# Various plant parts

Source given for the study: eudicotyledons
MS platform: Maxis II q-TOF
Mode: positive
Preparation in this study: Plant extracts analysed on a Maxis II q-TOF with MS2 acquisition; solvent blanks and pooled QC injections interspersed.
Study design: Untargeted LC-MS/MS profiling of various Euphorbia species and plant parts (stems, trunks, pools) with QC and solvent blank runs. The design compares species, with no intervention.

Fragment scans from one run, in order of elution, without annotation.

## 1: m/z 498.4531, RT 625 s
m/z:498.4506, y:999; m/z:496.3087, y:63; m/z:482.3827, y:13; m/z:481.3628, y:37; m/z:399.2880, y:18;
m/z:308.1771, y:14; m/z:303.1909, y:11; m/z:271.1826, y:15; m/z:254.2837, y:54; m/z:234.1108, y:11

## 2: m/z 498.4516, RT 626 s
m/z:498.4497, y:999; m/z:496.3121, y:87; m/z:482.3610, y:12; m/z:481.3588, y:46; m/z:479.3440, y:9;
m/z:413.3032, y:9; m/z:399.2887, y:13; m/z:254.2830, y:48; m/z:254.1341, y:9; m/z:147.0792, y:10

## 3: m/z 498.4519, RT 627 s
m/z:498.4507, y:999; m/z:496.3825, y:9; m/z:496.3130, y:64; m/z:482.3689, y:15; m/z:481.3680, y:52;
m/z:399.2849, y:21; m/z:308.1820, y:11; m/z:303.1903, y:14; m/z:254.2859, y:33; m/z:243.1784, y:10

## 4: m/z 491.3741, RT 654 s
m/z:491.3770, y:232; m/z:483.3561, y:175; m/z:482.8622, y:375; m/z:370.7364, y:175; m/z:221.1372, y:214;
m/z:199.1257, y:181; m/z:177.1123, y:577; m/z:133.0854, y:999; m/z:89.0586, y:506; m/z:85.1001, y:140

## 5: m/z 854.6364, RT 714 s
m/z:854.6370, y:72; m/z:694.5827, y:107; m/z:693.5849, y:454; m/z:692.5817, y:999; m/z:674.5672, y:50

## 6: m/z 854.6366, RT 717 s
m/z:854.6356, y:63; m/z:694.5865, y:100; m/z:693.5847, y:454; m/z:692.5825, y:999; m/z:675.5792, y:24;
m/z:674.5747, y:51

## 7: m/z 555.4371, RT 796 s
m/z:366.2627, y:80; m/z:272.1507, y:25; m/z:255.1416, y:159; m/z:254.1384, y:999; m/z:252.1219, y:31;
m/z:237.1300, y:26; m/z:236.1274, y:179; m/z:218.1184, y:26; m/z:208.1329, y:36; m/z:190.1242, y:27

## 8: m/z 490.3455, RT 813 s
m/z:475.4011, y:106; m/z:475.3224, y:51; m/z:474.3201, y:309; m/z:473.3166, y:999; m/z:418.2588, y:43;
m/z:417.2529, y:113

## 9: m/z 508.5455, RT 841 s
m/z:508.5436, y:999; m/z:491.4232, y:13; m/z:491.3910, y:7; m/z:490.4162, y:32; m/z:489.4140, y:49;
m/z:489.3172, y:8; m/z:469.3751, y:11; m/z:467.3909, y:26; m/z:465.3749, y:9; m/z:451.3537, y:113

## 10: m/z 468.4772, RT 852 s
m/z:468.4768, y:999; m/z:466.3728, y:9; m/z:466.3401, y:9; m/z:411.2885, y:12; m/z:407.3790, y:8;
m/z:269.2537, y:15; m/z:254.2817, y:16; m/z:244.2632, y:11; m/z:227.2539, y:9; m/z:226.2508, y:63

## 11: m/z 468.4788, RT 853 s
m/z:468.4755, y:999; m/z:466.3824, y:22; m/z:435.2942, y:5; m/z:433.3042, y:6; m/z:270.2561, y:6;
m/z:269.2452, y:16; m/z:254.2876, y:19; m/z:227.2560, y:9; m/z:226.2512, y:63; m/z:95.0888, y:7

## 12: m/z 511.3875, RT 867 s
m/z:509.5464, y:208; m/z:509.3985, y:43; m/z:508.5416, y:49; m/z:469.3643, y:62; m/z:453.3593, y:40;
m/z:452.3567, y:338; m/z:451.3525, y:999

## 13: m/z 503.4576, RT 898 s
m/z:489.4133, y:180; m/z:443.3835, y:154; m/z:426.3824, y:125; m/z:425.3782, y:403; m/z:355.2449, y:201;
m/z:244.1270, y:142; m/z:243.1231, y:999; m/z:191.1805, y:274; m/z:187.0591, y:199; m/z:169.0495, y:545

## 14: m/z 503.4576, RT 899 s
m/z:485.3846, y:248; m/z:443.3872, y:260; m/z:426.3791, y:236; m/z:425.3808, y:487; m/z:355.2461, y:128;
m/z:244.1298, y:188; m/z:243.1221, y:999; m/z:191.1793, y:306; m/z:187.0604, y:365; m/z:169.0484, y:538

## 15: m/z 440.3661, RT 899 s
m/z:440.3619, y:47; m/z:425.3786, y:78; m/z:383.3150, y:169; m/z:382.3130, y:999; m/z:191.1809, y:80;
m/z:177.1591, y:46; m/z:165.0904, y:96; m/z:144.0453, y:46; m/z:121.0996, y:38; m/z:109.1008, y:48

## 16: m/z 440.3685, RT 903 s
m/z:425.3761, y:79; m/z:383.3135, y:185; m/z:382.3116, y:999; m/z:381.2966, y:67; m/z:177.1643, y:82;
m/z:165.0901, y:131; m/z:135.1134, y:44; m/z:121.0995, y:43; m/z:115.0188, y:43; m/z:107.0873, y:38

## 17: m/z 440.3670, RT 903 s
m/z:425.3784, y:38; m/z:423.3235, y:41; m/z:383.3180, y:182; m/z:382.3580, y:90; m/z:382.3117, y:999;
m/z:381.2957, y:50; m/z:175.1470, y:36; m/z:165.0901, y:127; m/z:115.0204, y:44; m/z:109.1008, y:99

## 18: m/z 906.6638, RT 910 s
m/z:906.6672, y:999; m/z:904.6241, y:7; m/z:892.6714, y:14; m/z:749.6580, y:19; m/z:749.4909, y:8;
m/z:748.6409, y:234; m/z:730.6340, y:13; m/z:706.6013, y:8; m/z:301.2061, y:10; m/z:270.2347, y:7

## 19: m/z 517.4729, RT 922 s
m/z:475.2898, y:100; m/z:459.4225, y:249; m/z:455.3164, y:107; m/z:442.4069, y:199; m/z:441.4057, y:999;
m/z:423.3932, y:283; m/z:255.1199, y:113; m/z:233.2295, y:122; m/z:207.1712, y:103; m/z:88.0752, y:120

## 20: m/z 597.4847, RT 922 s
m/z:339.1985, y:61; m/z:338.1940, y:245; m/z:336.1793, y:72; m/z:283.1360, y:65; m/z:282.1324, y:489;
m/z:280.1176, y:103; m/z:265.1250, y:162; m/z:264.1223, y:999; m/z:262.1049, y:240; m/z:192.1378, y:107

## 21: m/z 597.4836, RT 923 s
m/z:339.1975, y:60; m/z:338.1940, y:280; m/z:336.1781, y:76; m/z:283.1363, y:62; m/z:282.1326, y:532;
m/z:280.1179, y:89; m/z:265.1249, y:172; m/z:264.1223, y:999; m/z:262.1068, y:180; m/z:192.1387, y:103

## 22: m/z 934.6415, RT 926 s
m/z:934.6395, y:999; m/z:805.4868, y:272; m/z:750.4275, y:428; m/z:749.4244, y:860; m/z:694.3645, y:218;
m/z:693.3630, y:558; m/z:637.2997, y:313; m/z:527.2998, y:477; m/z:471.2369, y:223; m/z:415.1735, y:156

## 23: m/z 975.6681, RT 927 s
m/z:975.6636, y:999; m/z:749.4172, y:11; m/z:663.3107, y:8; m/z:575.5010, y:71; m/z:458.1800, y:7;
m/z:438.5047, y:11; m/z:306.2784, y:113; m/z:281.2766, y:7; m/z:219.1742, y:11; m/z:205.1207, y:12

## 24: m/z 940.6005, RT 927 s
m/z:940.5964, y:999; m/z:938.6549, y:122; m/z:937.6507, y:248; m/z:752.4320, y:202; m/z:751.4343, y:133;
m/z:696.3688, y:142; m/z:695.3669, y:110; m/z:640.3041, y:77; m/z:639.3046, y:84; m/z:529.3109, y:104

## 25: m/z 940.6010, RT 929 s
m/z:940.5974, y:999; m/z:938.6511, y:149; m/z:937.6442, y:235; m/z:753.4411, y:85; m/z:752.4369, y:151;
m/z:751.4365, y:126; m/z:696.3722, y:99; m/z:695.3680, y:119; m/z:530.3088, y:62; m/z:529.3056, y:109

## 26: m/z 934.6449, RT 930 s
m/z:934.6396, y:999; m/z:805.4871, y:275; m/z:750.4282, y:391; m/z:749.4258, y:822; m/z:731.4143, y:145;
m/z:694.3663, y:190; m/z:693.3627, y:485; m/z:637.3000, y:295; m/z:527.3013, y:410; m/z:471.2359, y:162

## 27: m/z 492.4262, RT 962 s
m/z:492.4264, y:29; m/z:477.3992, y:109; m/z:476.4016, y:433; m/z:475.3991, y:999; m/z:474.4121, y:27;
m/z:458.3926, y:28; m/z:458.3874, y:26; m/z:457.3885, y:65; m/z:223.1163, y:32; m/z:171.0133, y:42

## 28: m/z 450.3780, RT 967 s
m/z:450.3784, y:999; m/z:167.0388, y:14; m/z:150.0255, y:24; m/z:149.0222, y:34; m/z:141.1628, y:17

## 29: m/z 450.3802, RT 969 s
m/z:450.3792, y:999; m/z:168.0341, y:14; m/z:167.0331, y:19; m/z:150.0251, y:20; m/z:149.0221, y:50;
m/z:85.1002, y:17

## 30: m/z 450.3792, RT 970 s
m/z:450.3778, y:999; m/z:149.0219, y:41; m/z:85.1000, y:15

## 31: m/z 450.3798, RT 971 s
m/z:450.3779, y:999; m/z:431.4673, y:14; m/z:149.0225, y:36; m/z:123.1157, y:17; m/z:97.1041, y:19

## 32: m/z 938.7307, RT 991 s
m/z:938.7261, y:54; m/z:778.6816, y:108; m/z:777.6777, y:556; m/z:776.7908, y:25; m/z:776.6755, y:999;
m/z:759.6695, y:22; m/z:758.6619, y:81; m/z:135.0787, y:29; m/z:127.1135, y:20

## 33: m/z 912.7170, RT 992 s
m/z:895.7032, y:75; m/z:894.6989, y:123; m/z:734.6534, y:114; m/z:733.6526, y:475; m/z:732.6490, y:999;
m/z:716.6426, y:22; m/z:715.6407, y:92; m/z:714.6371, y:184; m/z:261.2209, y:21

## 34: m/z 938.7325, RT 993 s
m/z:938.7204, y:69; m/z:936.7045, y:37; m/z:935.6953, y:27; m/z:778.6776, y:128; m/z:777.6778, y:498;
m/z:776.6748, y:999; m/z:759.6733, y:20; m/z:758.6617, y:70; m/z:434.1743, y:22; m/z:135.0781, y:27

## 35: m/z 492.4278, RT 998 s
m/z:477.3984, y:122; m/z:476.4021, y:429; m/z:475.3981, y:999; m/z:475.3011, y:22; m/z:474.4135, y:27;
m/z:457.3862, y:89; m/z:451.3885, y:45; m/z:239.1137, y:30; m/z:223.1172, y:35; m/z:171.0133, y:54

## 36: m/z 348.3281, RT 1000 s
m/z:331.2917, y:169; m/z:314.2772, y:220; m/z:313.2712, y:999; m/z:240.2367, y:267; m/z:239.2355, y:785;
m/z:230.1448, y:136; m/z:165.1670, y:122; m/z:123.1153, y:130; m/z:109.1025, y:200; m/z:95.0850, y:204

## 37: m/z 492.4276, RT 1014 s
m/z:492.4274, y:31; m/z:490.4218, y:34; m/z:477.3991, y:127; m/z:476.3998, y:387; m/z:475.3994, y:999;
m/z:457.3846, y:65; m/z:450.3811, y:25; m/z:449.3766, y:48; m/z:223.1184, y:33; m/z:171.0135, y:46

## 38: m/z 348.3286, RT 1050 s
m/z:331.2859, y:144; m/z:331.2373, y:98; m/z:314.2812, y:450; m/z:313.2742, y:999; m/z:240.2460, y:105;
m/z:239.2374, y:874; m/z:230.1372, y:125; m/z:109.0994, y:155; m/z:95.0890, y:204; m/z:85.1003, y:89

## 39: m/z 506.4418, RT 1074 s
m/z:491.4128, y:142; m/z:490.4158, y:373; m/z:489.4139, y:999; m/z:475.3996, y:34; m/z:474.4134, y:31;
m/z:472.4082, y:30; m/z:471.4006, y:79; m/z:169.1205, y:89

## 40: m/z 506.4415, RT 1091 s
m/z:491.4179, y:144; m/z:490.4167, y:450; m/z:489.4155, y:999; m/z:475.3957, y:37; m/z:474.4154, y:22;
m/z:473.4710, y:82; m/z:472.4046, y:33; m/z:471.4005, y:56; m/z:141.0909, y:33; m/z:123.0811, y:24

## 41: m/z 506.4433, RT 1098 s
m/z:491.4153, y:145; m/z:490.4157, y:422; m/z:489.4149, y:999; m/z:475.3979, y:22; m/z:473.4636, y:20;
m/z:471.4007, y:60

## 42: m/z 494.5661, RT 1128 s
m/z:494.5651, y:999; m/z:492.4244, y:18; m/z:478.3961, y:17; m/z:477.4006, y:88; m/z:476.4003, y:192;
m/z:475.3993, y:344; m/z:474.4189, y:12; m/z:458.3829, y:13; m/z:457.3961, y:20; m/z:223.1179, y:24

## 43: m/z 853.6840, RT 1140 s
m/z:853.6931, y:276; m/z:747.5773, y:257; m/z:745.5889, y:349; m/z:603.4896, y:269; m/z:602.4857, y:587;
m/z:601.4786, y:894; m/z:433.2995, y:625; m/z:371.0987, y:316; m/z:197.0830, y:420; m/z:177.0538, y:999

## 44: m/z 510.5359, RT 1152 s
m/z:494.4624, y:127; m/z:493.4632, y:446; m/z:492.4223, y:227; m/z:491.4554, y:120; m/z:491.4107, y:474;
m/z:477.4585, y:124; m/z:476.4536, y:379; m/z:475.4504, y:999; m/z:455.4554, y:76; m/z:452.4822, y:346

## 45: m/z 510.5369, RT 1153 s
m/z:494.4594, y:162; m/z:493.4610, y:361; m/z:493.3486, y:105; m/z:491.4687, y:130; m/z:491.4136, y:640;
m/z:476.4567, y:395; m/z:475.4522, y:999; m/z:453.4861, y:178; m/z:452.4838, y:669; m/z:254.2477, y:103

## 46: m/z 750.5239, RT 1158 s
m/z:750.5190, y:368; m/z:664.4584, y:142; m/z:663.4538, y:355; m/z:608.3951, y:27; m/z:607.3903, y:62;
m/z:409.3790, y:40; m/z:191.1821, y:22; m/z:89.0775, y:58; m/z:88.1122, y:20; m/z:88.0760, y:999

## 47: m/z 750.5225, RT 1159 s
m/z:750.5186, y:381; m/z:665.4609, y:29; m/z:664.4552, y:182; m/z:663.4532, y:295; m/z:608.3878, y:32;
m/z:607.3931, y:64; m/z:409.3832, y:52; m/z:89.0789, y:52; m/z:88.0761, y:999; m/z:87.0906, y:20

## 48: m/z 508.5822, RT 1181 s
m/z:508.5815, y:999; m/z:492.4168, y:10; m/z:491.4706, y:9; m/z:491.4174, y:43; m/z:490.4167, y:104;
m/z:489.4146, y:195; m/z:475.4002, y:11; m/z:472.4092, y:6; m/z:471.4136, y:10; m/z:237.1354, y:11

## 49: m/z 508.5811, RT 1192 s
m/z:508.5811, y:999; m/z:494.5022, y:14; m/z:493.4986, y:117; m/z:492.4144, y:28; m/z:491.4171, y:93;
m/z:490.4175, y:249; m/z:489.4150, y:407; m/z:475.4073, y:20; m/z:472.4020, y:19; m/z:471.4116, y:19

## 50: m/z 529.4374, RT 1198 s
m/z:469.3993, y:93; m/z:410.3842, y:484; m/z:409.3824, y:999; m/z:271.2368, y:76; m/z:219.2094, y:60;
m/z:205.1939, y:161; m/z:203.1798, y:67; m/z:191.1778, y:111; m/z:121.0605, y:73; m/z:95.0851, y:54

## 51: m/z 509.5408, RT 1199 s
m/z:494.5000, y:355; m/z:493.4953, y:999; m/z:492.4152, y:80; m/z:491.4155, y:288; m/z:490.4201, y:436;
m/z:477.5042, y:143; m/z:476.4869, y:98; m/z:475.4850, y:270; m/z:457.4753, y:126; m/z:451.4915, y:49
